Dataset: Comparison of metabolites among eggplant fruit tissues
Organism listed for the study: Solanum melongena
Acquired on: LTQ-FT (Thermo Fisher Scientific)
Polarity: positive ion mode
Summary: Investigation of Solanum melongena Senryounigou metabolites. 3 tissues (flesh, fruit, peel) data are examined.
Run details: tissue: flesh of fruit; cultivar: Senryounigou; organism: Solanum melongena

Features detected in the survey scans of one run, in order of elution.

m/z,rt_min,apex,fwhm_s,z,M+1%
478.278,37.66,3.8e4,13,1,25
955.578,37.66,3.2e4,13,1,55
239.143,37.66,1.6e4,13,2,29
239.145,37.66,1.0e4,13,2,15
1184.751,37.66,6.6e3,17,1,82
955.521,37.66,5.8e3,10,1,38
955.598,37.66,4.7e3,13,-,-
1432.866,37.66,4.0e3,8,1,63
239.138,37.66,3.7e3,13,2,43
239.149,37.66,3.2e3,10,2,47
239.147,37.69,7.6e3,10,2,20
376.306,37.73,5.3e3,13,-,-
235.180,37.89,1.6e4,36,1,16
522.283,37.93,1.2e4,18,1,30
540.947,37.93,3.4e3,20,-,-
522.291,38.02,3.8e3,16,-,-
518.324,38.15,3.2e4,18,1,26
518.334,38.19,5.1e3,13,-,-
518.306,38.19,3.6e3,16,1,26
497.311,38.23,2.3e4,13,1,20
532.348,38.23,1.1e4,13,1,33
515.322,38.23,1.0e4,10,-,-
597.303,38.40,1.3e4,17,1,35
1184.752,38.40,3.5e3,12,1,68
478.316,38.40,2.9e3,17,-,-
478.293,38.44,6.6e4,15,1,31
478.278,38.44,9.0e3,15,1,15
614.330,38.44,5.7e3,17,1,26
1074.592,38.44,3.7e3,12,-,-
239.143,38.48,3.1e3,12,-,-
235.180,38.57,1.6e4,63,-,-
672.417,38.57,5.4e3,13,-,-
655.390,38.61,5.4e3,13,1,32
235.181,38.65,1.2e4,11,-,-
681.406,38.83,3.2e3,11,-,-
515.322,38.88,3.8e3,14,-,-
235.181,39.06,1.4e4,11,-,-
293.211,39.06,7.9e3,13,1,22
449.266,39.06,5.3e3,35,1,46
380.032,39.10,9.0e3,89,-,-
714.507,39.38,9.6e3,233,1,50
235.181,39.61,1.4e4,11,-,-
599.410,39.65,3.1e3,11,-,-
235.180,39.70,1.6e4,55,-,-
540.612,39.70,4.4e3,145,-,-
762.529,39.70,3.2e3,182,1,61
235.181,39.79,1.5e4,11,-,-
1123.704,39.83,3.7e3,11,-,-
738.507,39.88,6.0e3,151,-,-
756.554,39.88,4.8e3,343,-,-
745.502,40.11,8.0e3,349,1,46
379.038,40.16,3.1e3,53,-,-
702.507,40.20,4.6e3,148,-,-
235.180,40.25,1.6e4,19,1,16
540.947,40.34,3.9e3,64,3,64
724.492,40.48,5.4e3,188,-,-
708.468,40.62,7.6e3,198,-,-
378.035,40.86,1.5e4,509,-,-
534.364,40.86,4.5e3,12,-,-
517.337,40.86,3.2e3,10,-,-
235.180,40.89,1.6e4,61,-,-
260.165,40.89,1.1e4,10,-,-
227.142,40.89,3.4e3,10,-,-
454.300,40.92,1.1e4,16,1,12
454.306,40.92,8.2e3,16,1,21
454.273,40.92,3.8e3,18,1,40
907.554,40.92,3.0e3,10,-,-
454.293,40.96,1.1e5,16,1,16
907.579,40.96,1.6e4,13,1,40
380.032,40.96,8.8e3,20,-,-
520.379,40.96,5.8e3,18,1,29
227.144,40.96,4.3e3,16,-,-
227.145,40.96,4.3e3,16,-,-
521.305,40.96,4.0e3,11,1,27
227.147,40.96,3.5e3,12,-,-
973.567,40.96,3.0e3,14,1,54
973.626,40.99,2.2e4,14,1,64
260.669,40.99,7.0e3,22,-,-
260.667,40.99,4.3e3,22,-,-
1039.604,40.99,3.9e3,14,1,70
1039.530,40.99,3.7e3,12,1,50
520.340,41.02,4.5e5,18,1,32
1039.671,41.02,3.7e4,14,1,54
260.166,41.02,1.9e4,18,2,39
260.168,41.02,1.4e4,20,2,54
260.170,41.02,1.3e4,18,2,16
1226.797,41.02,1.1e4,24,1,68
260.159,41.02,5.4e3,18,-,-
260.173,41.02,5.2e3,20,2,49
260.175,41.02,4.6e3,18,2,55
260.157,41.02,4.1e3,18,-,-
521.308,41.02,3.6e3,20,1,29
260.161,41.02,3.6e3,18,-,-
260.177,41.02,3.3e3,18,-,-
520.349,41.06,4.9e4,16,1,39
520.364,41.06,1.6e4,14,1,36
520.372,41.06,1.0e4,18,1,20
1128.612,41.06,4.5e3,18,1,76
379.038,41.06,3.4e3,36,-,-
173.444,41.06,3.1e3,14,-,-
